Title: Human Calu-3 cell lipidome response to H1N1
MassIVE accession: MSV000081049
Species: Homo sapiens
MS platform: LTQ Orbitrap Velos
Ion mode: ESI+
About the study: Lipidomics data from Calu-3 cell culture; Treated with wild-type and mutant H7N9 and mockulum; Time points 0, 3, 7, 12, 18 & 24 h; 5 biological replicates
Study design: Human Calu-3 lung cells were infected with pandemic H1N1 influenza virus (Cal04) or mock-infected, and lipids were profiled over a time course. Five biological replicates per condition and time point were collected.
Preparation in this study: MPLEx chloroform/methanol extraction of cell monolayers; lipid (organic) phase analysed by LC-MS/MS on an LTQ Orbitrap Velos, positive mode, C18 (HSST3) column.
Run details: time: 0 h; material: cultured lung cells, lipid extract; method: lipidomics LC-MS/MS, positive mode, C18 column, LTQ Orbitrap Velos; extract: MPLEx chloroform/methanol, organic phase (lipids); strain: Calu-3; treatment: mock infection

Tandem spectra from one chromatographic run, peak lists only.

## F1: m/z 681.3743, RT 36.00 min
492.3095,14
498.7094,25
509.4440,13
535.6420,17
557.6408,15
559.0176,22
561.3331,29
583.8942,15
596.1310,18
637.1696,22
645.6085,26
663.1724,100
664.2141,23
666.8677,16

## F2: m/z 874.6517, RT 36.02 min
566.4189,5
589.5850,7
590.3000,5
689.6705,100
694.5134,6
754.6948,5
787.5815,34
811.5144,6
815.5880,7
830.8655,5
838.2864,5
842.4943,7
856.7249,23
857.6050,6

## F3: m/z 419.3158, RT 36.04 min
85.0627,10
99.1027,3
113.0774,7
127.0812,42
141.0582,11
148.9568,10
261.0972,19
273.9279,2
275.0960,100
279.1411,3
289.1122,23
293.1378,15
307.1612,5

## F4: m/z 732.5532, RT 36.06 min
183.9481,100
547.5547,3
609.6398,3
643.6208,5
646.7280,4
673.3887,4
675.1897,4
676.4211,6
688.7036,3
700.4486,4
706.5707,3
714.0413,8
715.7214,5
722.9266,4

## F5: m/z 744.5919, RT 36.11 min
184.0000,100
431.2611,7
432.2306,16
433.3771,13
434.3203,8
459.2927,7
460.2611,13
603.5983,7
659.1370,13
684.4633,16
685.4617,18
686.2968,12
726.4523,19
727.6602,8

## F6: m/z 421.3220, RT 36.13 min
128.1012,36
141.0593,13
154.9646,16
262.2055,15
263.1347,20
275.1898,20
276.1142,72
277.1560,66
291.2082,27
295.1918,30
361.1110,14
385.2268,16
403.2927,100
404.2554,45

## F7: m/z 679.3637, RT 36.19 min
184.0249,27
446.4112,20
510.6117,29
556.1270,26
561.2596,38
593.7681,25
599.3967,36
617.3699,22
619.1587,57
620.6553,28
637.1997,45
647.1224,25
661.4507,100
662.4781,43

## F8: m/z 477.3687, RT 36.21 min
279.2189,9
365.2884,21
369.1465,9
392.0979,9
401.1165,8
417.2184,21
419.3362,12
432.0949,9
433.2279,14
434.1926,10
441.3227,10
459.3554,80
460.3093,100
468.8488,14

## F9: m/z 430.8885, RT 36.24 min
208.8515,8
210.8928,5
311.3548,16
312.3561,3
318.9097,47
320.8862,100
343.0921,2
372.8264,2
413.2672,4

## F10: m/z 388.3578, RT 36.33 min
105.0877,49
122.0499,100
200.0327,2
318.3062,2
328.1623,4
370.2854,7
371.2142,22

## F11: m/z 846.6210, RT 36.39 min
184.0936,10
506.4507,12
507.3869,11
508.2940,9
661.7632,100
663.6437,12
748.8408,15
759.7063,10
787.5234,56
788.9218,9
803.7164,14
828.5720,43
829.4407,28
846.6207,45

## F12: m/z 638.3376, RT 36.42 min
283.2611,5
311.2960,9
337.0235,5
393.0834,7
394.0892,9
397.1773,3
436.3873,3
453.4111,3
470.1201,4
498.0866,4
525.1776,13
526.1841,30
581.2369,14
582.2454,100

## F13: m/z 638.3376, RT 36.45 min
297.1832,3
525.2973,4
526.2363,5
534.6405,3
550.2579,3
553.1045,9
578.4185,8
581.4038,11
582.3622,100
594.3759,6
606.3440,3
607.8395,3
620.3463,4
621.4887,3

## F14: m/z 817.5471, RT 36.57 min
102.8844,4
167.1698,5
184.0729,100
185.0759,12
195.0020,6
201.1839,4
232.7589,3
315.1402,4
380.2491,6
385.2735,5
433.2328,7
505.2345,12
650.0566,4
792.2731,4

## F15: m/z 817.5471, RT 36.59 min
184.0916,33
433.2751,47
505.2101,100
632.5803,18
645.6450,20
688.3853,26
703.5294,13
719.5676,32
744.5497,13
757.3792,20
758.5112,17
798.9819,29
799.6788,54
800.8672,14

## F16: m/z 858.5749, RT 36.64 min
184.0126,100
503.3319,18
673.5386,29
687.3492,5
717.2029,7
755.3671,5
758.3536,5
771.5632,56
773.9667,5
798.6927,23
799.5840,19
827.9305,9
840.7169,17
841.6848,9

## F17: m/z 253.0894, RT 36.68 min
125.1376,7
137.1196,6
151.1389,10
169.0099,11
174.9667,17
176.9387,19
193.0440,57
194.9731,49
197.1374,9
207.1929,13
211.0036,94
217.1997,21
225.2268,4
235.1660,100

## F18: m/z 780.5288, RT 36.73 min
146.9818,19
184.0730,100
575.5001,10
596.9384,2
597.4857,18
640.5657,2
720.4005,5
721.4777,4

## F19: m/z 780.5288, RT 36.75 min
184.1035,11
387.4281,2
451.2573,5
562.2670,6
597.5784,19
682.7622,9
720.4711,17
721.6199,100
723.4258,4
735.8801,2
762.6730,18
763.5778,9
780.5303,43

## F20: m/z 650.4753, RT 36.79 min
184.1058,100
349.6695,5
368.8481,5
386.2672,4
450.3709,5
488.3593,5
531.7880,4
538.4620,4
548.0359,7
589.9508,8
594.4653,4
607.3420,9
614.3629,7
632.4915,16

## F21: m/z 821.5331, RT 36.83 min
339.3260,41
385.3162,33
483.3882,8
600.6740,8
604.5046,18
723.6415,58
734.6600,26
762.6661,23
777.5848,8
779.1976,11
785.6244,12
803.7805,22
804.6046,7
821.5233,100

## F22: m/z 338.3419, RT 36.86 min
95.0570,1
163.1462,1
177.2010,1
184.1020,1
198.1987,1
212.1614,1
226.1576,1
240.1368,1
254.2908,1
268.3095,1
303.3597,11
320.3334,2
321.3518,24
338.3385,100

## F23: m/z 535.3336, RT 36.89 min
367.1455,16
423.2080,100
479.2698,17

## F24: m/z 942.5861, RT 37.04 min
367.2573,9
589.2997,10
780.6628,14
822.6500,9
853.8322,14
855.6757,17
857.5763,67
879.8027,10
882.3514,16
898.8423,13
906.5642,14
924.0983,15
924.7540,19
942.5820,100

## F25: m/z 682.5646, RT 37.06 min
264.1850,58
490.5963,4
502.4579,100
503.5023,2
504.5727,10
520.4968,29

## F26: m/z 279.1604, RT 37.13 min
105.0928,8
149.1497,14
151.0719,8
157.0208,15
165.0750,8
167.1108,38
181.2336,10
183.1163,9
201.0797,7
204.1299,6
205.0632,100
237.2944,15
243.0898,21
261.1682,59

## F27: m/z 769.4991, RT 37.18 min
120.9661,64
146.9816,4
184.0729,45
185.0764,5
195.0019,11
311.2577,100
313.2734,6
333.2396,13
337.2734,5
339.2888,100
361.2714,12
431.2164,78
459.2474,68
710.5128,4

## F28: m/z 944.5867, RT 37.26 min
542.2572,20
588.1603,28
607.8658,8
684.5960,13
782.7308,9
804.4989,7
824.5507,100
825.5981,18
857.6796,11
859.9541,11
884.1613,11
926.6604,11
927.6439,8
936.3181,8

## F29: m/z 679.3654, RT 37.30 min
133.0868,6
184.0729,100
185.0764,21
186.0780,11
269.0751,4
292.2328,4
309.2781,11
327.1351,4
400.6606,4
449.1382,4
505.6524,4
612.6557,4
623.0081,4
679.3710,6

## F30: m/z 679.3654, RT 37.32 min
184.0320,48
234.1050,20
309.3634,64
416.1116,21
528.9257,21
533.6370,50
551.3564,19
561.3380,15
581.1620,17
594.0507,34
621.7619,20
635.2110,15
661.5701,100
662.6265,45

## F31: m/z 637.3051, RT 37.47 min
184.0730,4
337.0229,6
393.0855,15
469.1159,4
525.1790,41
581.2415,100
637.3026,16

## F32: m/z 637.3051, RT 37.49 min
463.1693,3
525.2403,5
577.1231,3
578.8043,3
581.2424,100
593.3811,5
619.4608,6
628.3550,3

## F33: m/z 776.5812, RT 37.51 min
183.9592,100
361.4137,2
390.1703,2
495.2952,2
521.2249,3
591.6134,6
672.8550,2
678.5834,3
717.4390,3
740.6780,3
758.5779,66
759.5428,3
761.1959,3
776.5870,73

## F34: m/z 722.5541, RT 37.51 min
133.0857,1
184.0729,27
185.0765,5
186.0768,1
359.2578,1
504.1749,1
722.5524,100

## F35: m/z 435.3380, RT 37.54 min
98.9842,100
100.9886,2
208.9529,12
210.9498,42
212.9468,12
322.9165,8
324.9135,2
435.3440,37

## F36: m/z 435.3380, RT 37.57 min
127.1105,8
141.0497,9
210.8512,8
275.1384,6
276.1775,8
277.1369,9
290.1919,7
291.1996,6
295.1555,7
320.8682,37
322.8877,100
323.9014,11
324.8353,31
417.2588,17

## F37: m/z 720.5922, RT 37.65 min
183.9822,100
184.8172,4
364.2931,6
482.5308,3
566.1245,6
597.6971,8
622.6241,6
659.7395,3
660.4858,8
662.3695,5
678.5862,3
701.8162,5
702.5748,10
711.4669,4

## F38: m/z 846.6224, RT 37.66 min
120.9656,5
184.0729,100
252.2696,9
253.2721,10
264.2681,93
265.2713,80
266.2752,24
282.2799,10
283.2845,8
284.2856,6
366.2142,5
516.5248,5
663.4954,18
696.1209,5

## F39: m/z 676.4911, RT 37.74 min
183.9869,100
309.3435,4
530.6639,4
578.5439,4
589.2733,13
591.2726,6
602.2806,3
635.1647,7
639.6716,4
653.7614,5
657.6063,5
658.4701,13
659.5511,11
669.1408,4

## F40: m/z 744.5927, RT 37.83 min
183.9524,100
429.1993,11
488.2148,7
504.2668,16
525.3313,6
526.3119,7
603.6584,26
617.5738,7
637.5925,7
684.5370,55
685.6367,53
686.4880,7
726.5197,23
727.3993,18

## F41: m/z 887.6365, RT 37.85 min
94.9316,6
163.8255,6
184.0728,100
185.0753,11
206.9744,6
209.0204,7
283.0190,13
286.9911,17
307.1824,7
391.2116,8
674.5504,7
824.9137,7

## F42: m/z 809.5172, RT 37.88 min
146.9819,21
149.0229,3
184.0729,100
185.0766,11
292.7272,3
450.4982,3
491.8138,3
581.9321,4
602.7409,4
604.5414,6
626.5208,16
657.1753,3
666.0699,3
793.4424,3

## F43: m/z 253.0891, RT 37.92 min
123.1221,5
139.0679,4
151.1403,7
153.1882,7
177.0225,11
179.2234,5
181.1457,7
193.0508,32
195.0573,31
197.1390,12
207.1386,11
211.0516,77
217.1762,16
235.1120,100

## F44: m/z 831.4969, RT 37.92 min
95.0855,5
97.1013,2
109.1011,3
121.1011,3
123.1168,2
135.1166,3
184.0729,34
185.0765,4
203.0522,5
265.0082,7
283.0185,100
549.4875,12

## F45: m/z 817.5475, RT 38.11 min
184.0731,100
185.0761,10
219.1749,5
225.0677,5
367.0129,5
374.6525,5
381.2130,7
382.7270,5
461.2031,18
463.2177,18
479.2132,14
481.2320,16
670.7196,6
705.2373,7

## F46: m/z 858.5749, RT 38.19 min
184.0599,100
478.4214,10
503.2393,16
521.3013,9
534.6013,10
598.6804,9
673.7261,35
771.5660,37
798.7136,14
799.5663,14
817.2725,9
840.5896,27
841.5961,21
853.2545,15

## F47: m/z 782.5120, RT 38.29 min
146.9816,12
184.0730,32
203.1422,2
219.1740,100
260.1643,42
303.1702,17
346.1756,17
577.5190,3
599.5005,2

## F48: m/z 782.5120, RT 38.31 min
184.0585,3
219.2070,6
260.1356,41
303.1901,6
346.1772,31
564.3641,100
599.6516,14
641.7292,4
697.3615,2
722.4830,4
723.5911,84
739.6125,3
764.5958,5

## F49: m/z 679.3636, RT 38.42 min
133.0859,8
160.1272,5
164.9189,6
184.0729,100
185.0768,18
200.7987,6
223.0752,5
245.7607,5
264.0956,5
267.8678,5
309.2780,20
310.0875,6
518.0192,4
630.6746,5

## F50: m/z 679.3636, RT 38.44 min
184.1064,30
245.2515,62
250.9762,39
299.2780,35
309.2896,72
475.3932,24
491.3976,41
561.3653,35
569.2477,100
591.7702,30
595.1814,59
616.5803,36
656.8048,39
661.3674,48

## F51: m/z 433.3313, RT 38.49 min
85.0994,20
99.1238,9
127.0878,52
141.1069,61
149.0056,4
275.1055,86
289.1039,100
293.1742,21
307.1628,25
320.9754,7
323.0125,5

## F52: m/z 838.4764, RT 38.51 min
120.9662,8
146.9814,6
151.9203,5
184.0727,60
207.9977,41
219.1739,10
485.2319,7
601.3433,7
620.3188,12
631.5685,8
653.5583,7
655.4907,10
655.6121,12
838.4782,100

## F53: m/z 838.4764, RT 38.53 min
398.2242,12
481.2701,13
602.3298,81
618.4780,17
619.3011,16
620.3319,100
653.5955,13
655.5826,31
778.6146,32
779.7128,66
781.8081,12
782.4861,40
819.9464,11
820.6503,23

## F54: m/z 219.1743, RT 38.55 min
89.0494,6
101.0451,9
107.0705,9
121.0190,15
135.0194,21
149.1971,16
157.1941,5
159.0560,55
161.1098,24
186.9520,13
201.2107,100
202.0463,10
203.1832,38
219.1768,25

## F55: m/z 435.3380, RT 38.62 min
127.1178,10
141.1456,10
142.1455,7
210.9905,10
276.1640,15
277.1964,16
289.1387,8
290.1992,18
291.1752,21
320.9168,37
322.9282,100
323.9980,8
324.9116,33
417.4057,14

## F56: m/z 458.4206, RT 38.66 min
156.1753,2
174.1289,38
325.3230,100
326.3470,14
440.4064,11
441.3624,7

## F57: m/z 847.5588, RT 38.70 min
299.0269,24
313.3096,20
459.2129,22
460.2831,28
508.3068,39
509.3488,37
552.3938,49
662.4644,38
701.7816,18
703.4811,29
749.6061,76
770.5051,45
788.4480,100
829.5735,52

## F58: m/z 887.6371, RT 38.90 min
106.8863,7
129.0987,6
184.0730,100
184.1785,6
185.0763,12
187.8309,6
222.9794,7
224.8116,6
257.0760,6
283.0231,8
286.9893,27
537.9528,6
635.3289,6
801.5579,6

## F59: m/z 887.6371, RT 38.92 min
286.8514,33
455.3298,61
627.5403,36
735.9259,43
789.7202,33
800.4918,49
802.6884,47
845.4617,38
851.3409,39
855.4626,37
869.5049,100
870.3363,63
871.4170,44
879.3047,48

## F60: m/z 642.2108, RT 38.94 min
264.2750,20
283.2584,34
333.1670,22
361.2330,50
411.2924,26
473.3890,34
512.4137,31
552.2272,28
557.1787,57
584.4127,24
610.4864,33
623.7650,100
624.3712,31
640.1545,25

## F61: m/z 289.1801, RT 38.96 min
106.0722,40
121.0959,17
163.0568,27
175.1908,30
178.1660,49
209.2134,40
225.1840,63
227.0127,18
228.2121,38
229.0591,49
243.1649,20
247.2039,59
260.1227,17
271.2343,100

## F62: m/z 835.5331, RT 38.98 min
98.1292,5
106.8872,6
177.8848,6
184.0732,46
185.0759,6
207.9984,9
244.2216,5
305.2100,5
463.2094,7
652.5967,13
711.2382,6
747.4836,6
748.4939,100
776.5973,7

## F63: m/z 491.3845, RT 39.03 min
283.2458,21
310.1436,21
351.2859,19
403.1368,37
406.8250,34
431.4589,57
432.2627,30
448.0412,43
449.3141,21
453.1003,20
463.4066,21
473.3268,100
474.2473,53
482.7116,44

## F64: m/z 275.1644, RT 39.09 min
98.9754,41
187.9723,34
196.1123,38
197.1148,49
251.9246,100

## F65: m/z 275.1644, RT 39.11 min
150.1171,34
211.8112,8
257.2267,100

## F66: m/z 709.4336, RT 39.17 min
146.9812,12
155.1027,4
175.9018,5
179.0014,4
184.0729,100
185.0765,16
262.2526,12
273.7260,4
309.2808,7
417.7580,6
526.4595,48
549.3897,5
611.4159,8
650.4497,17

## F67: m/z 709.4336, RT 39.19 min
184.1209,21
309.3074,20
341.3236,20
563.7477,22
585.6176,61
587.5890,17
649.5297,19
650.5646,100
653.8579,23
663.6163,16
665.9973,41
667.4327,16
690.6312,32
691.5289,17

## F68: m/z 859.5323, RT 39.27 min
158.0086,2
184.0730,100
185.0765,14
283.0186,61
284.0218,16
285.0229,18
311.2444,2
313.2736,5
443.2345,2
575.4911,3
576.5125,3
577.5096,9
599.4979,3
789.9135,2

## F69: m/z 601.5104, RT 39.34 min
201.1554,4
269.2153,8
270.2145,17
313.2029,71
314.2733,100
315.2996,59
327.2501,4
344.2666,12
345.2913,12
367.2942,5
368.2834,4
369.2446,5
583.3490,12
584.1893,9

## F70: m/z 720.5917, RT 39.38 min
183.9678,29
368.8333,51
414.2795,25
477.3500,39
537.5429,30
548.9170,24
587.5200,27
595.3776,25
597.6042,35
622.8274,100
677.5602,49
692.2040,28
702.4720,37
704.2794,29

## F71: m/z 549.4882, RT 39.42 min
135.0784,3
211.1472,5
237.1660,7
239.1754,3
247.2297,3
265.1828,12
313.2701,11
321.3431,5
394.6711,3
475.4993,4
531.4193,62
532.3693,3
540.7433,4
549.4825,100

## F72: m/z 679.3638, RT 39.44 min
106.8828,5
115.9791,5
131.1730,5
133.0847,8
151.9976,5
184.0728,100
185.0768,9
186.0742,5
309.2783,22
367.1711,10
402.7739,5
474.1690,5
564.0880,5
616.7471,6

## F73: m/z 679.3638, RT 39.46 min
309.2169,100
310.9615,100
325.3187,32
366.2109,26
367.0156,38
422.7545,49
466.3195,27
499.4001,51
555.9598,57
616.7768,29
617.4763,20
619.2492,30
631.4194,30
660.5695,97

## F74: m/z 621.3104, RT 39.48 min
215.0857,2
241.1750,2
243.2528,1
271.2164,3
279.2187,2
335.2000,6
351.1509,2
377.1537,3
433.1761,16
453.2313,1
509.2094,13
565.3423,27
603.6061,1
621.3182,100

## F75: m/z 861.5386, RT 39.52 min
478.3778,29
499.3884,53
507.1299,26
522.7540,27
564.2025,29
601.2522,100
675.9443,30
721.2155,26
724.0175,28
761.0448,27
763.5719,28
774.5524,54
843.1554,75
843.8442,78

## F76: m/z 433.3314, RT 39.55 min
127.0839,41
141.0845,47
149.0372,9
275.0761,100
289.0596,83
293.2862,12
307.2645,19
320.9214,16
322.9108,12

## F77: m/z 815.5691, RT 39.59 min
183.9962,3
415.2654,16
423.3329,20
476.1854,3
597.4237,6
741.5084,3
755.6111,2
756.4314,3
757.4854,2
774.3711,3
783.2078,3
797.6045,6
798.6571,3
815.5621,100

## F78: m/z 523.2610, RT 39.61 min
128.9956,3
130.9878,8
141.0161,3
144.0559,2
158.9896,100
215.0090,47
253.1256,42
271.1614,6
369.3857,4
463.1143,4
467.2812,4
504.5247,16
505.3249,49
506.3996,3

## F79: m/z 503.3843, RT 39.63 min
245.1790,8
247.1249,50
281.0964,29
367.3433,11
377.3033,24
418.1474,10
425.3380,9
443.2044,14
445.4598,11
447.2825,18
473.5220,12
485.4138,66
486.3416,100
494.9393,10

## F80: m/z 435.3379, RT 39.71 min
127.1392,8
141.0491,8
142.0917,6
211.0290,13
275.1096,6
276.1368,15
277.1601,14
290.1225,18
291.1324,19
320.9040,31
322.8830,100
323.8942,7
324.8854,27
417.3838,12

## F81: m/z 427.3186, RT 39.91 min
111.0249,5
128.9965,15
269.1649,100
287.2279,22
367.2403,2
409.3030,8
410.2597,2

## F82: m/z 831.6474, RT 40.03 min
184.0419,63
283.0797,98
549.6515,38
562.1881,24
571.5692,19
647.6033,17
650.6997,18
678.8544,18
683.3333,28
689.1730,18
690.5907,18
743.7848,29
772.5380,100
813.4724,51

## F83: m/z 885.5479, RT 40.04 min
125.0003,2
184.0730,100
185.0766,10
269.2294,3
283.0193,8
284.0217,4
285.0222,7
313.2675,3
339.2916,4
369.2780,8
625.5179,15

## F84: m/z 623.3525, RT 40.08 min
207.0630,3
225.0672,8
226.0706,8
229.0988,6
230.1019,6
239.0829,7
240.0862,7
241.0878,3
338.1955,4
339.1989,3
415.1793,5
416.1827,15
417.1854,14
623.3530,100

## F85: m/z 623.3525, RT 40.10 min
224.9807,21
225.9958,19
239.0705,21
240.0024,19
241.0839,14
339.2381,45
415.1947,42
416.1908,100
417.2585,72
435.4311,13
481.1394,82
566.2351,16
567.3325,74
606.6867,13

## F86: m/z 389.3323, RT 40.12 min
97.1135,13
105.1223,34
106.0793,10
149.0866,9
161.0870,9
267.2516,29
268.3298,100
282.2923,13
330.8974,12
333.2086,18
345.9619,16
347.3668,30
371.2531,92
372.3985,23

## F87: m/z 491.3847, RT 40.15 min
255.2256,9
313.2689,8
319.3439,8
397.3873,21
431.3043,19
433.4302,14
446.5162,54
447.3130,10
452.7762,16
456.2114,9
473.4007,100
474.3403,26
482.8880,8
489.3746,7

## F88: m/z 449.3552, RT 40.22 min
109.0761,6
149.0229,44
150.0264,33
151.0278,10
152.1581,4
172.0412,5
185.0337,4
200.9274,4
244.7819,4
329.2421,100
364.8745,5
409.7876,11
420.8402,5
449.3617,55

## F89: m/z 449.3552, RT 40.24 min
141.0384,52
142.0462,22
143.1376,8
289.1961,14
290.1504,43
291.1111,32
307.1543,16
308.1239,74
309.1425,100
329.2835,95
393.1429,17
431.3406,48
432.2686,12
440.4886,7

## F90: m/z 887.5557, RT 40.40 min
106.8872,8
184.0728,100
185.0766,12
186.0810,8
283.0193,8
318.2252,6
345.3889,7
370.2580,6
370.6728,5
503.1257,5
579.9080,6
627.5284,14
831.0048,7
841.9953,5

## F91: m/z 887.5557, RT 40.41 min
184.0099,11
271.1038,17
501.4652,11
626.5194,29
627.6115,100
733.5688,15
745.9247,10
767.6371,13
800.8627,17
811.6702,12
824.5895,19
844.3567,15
869.5322,51
878.3917,11
